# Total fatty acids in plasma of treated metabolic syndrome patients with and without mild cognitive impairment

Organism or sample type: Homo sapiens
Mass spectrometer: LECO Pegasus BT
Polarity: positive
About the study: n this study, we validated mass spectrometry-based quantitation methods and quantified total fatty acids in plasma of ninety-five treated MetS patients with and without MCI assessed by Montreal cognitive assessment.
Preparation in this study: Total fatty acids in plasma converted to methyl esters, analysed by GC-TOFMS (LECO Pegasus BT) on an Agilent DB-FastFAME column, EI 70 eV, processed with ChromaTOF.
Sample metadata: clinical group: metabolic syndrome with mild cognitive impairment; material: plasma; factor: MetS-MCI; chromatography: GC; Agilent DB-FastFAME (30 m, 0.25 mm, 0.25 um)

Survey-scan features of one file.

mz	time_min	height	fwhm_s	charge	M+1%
74.0	4.13	3.5e5	77	-	-
74.0	8.37	9.9e3	117	-	-
74.0	13.26	5.1e4	16	-	-
87.0	13.26	3.8e4	30	-	-
67.1	13.63	3.4e4	28	-	-
69.0	13.63	1.7e3	10	-	-
74.0	16.69	8.6e2	30	-	-
79.1	18.60	2.5e3	18	-	-
79.1	18.90	2.5e4	13	-	-
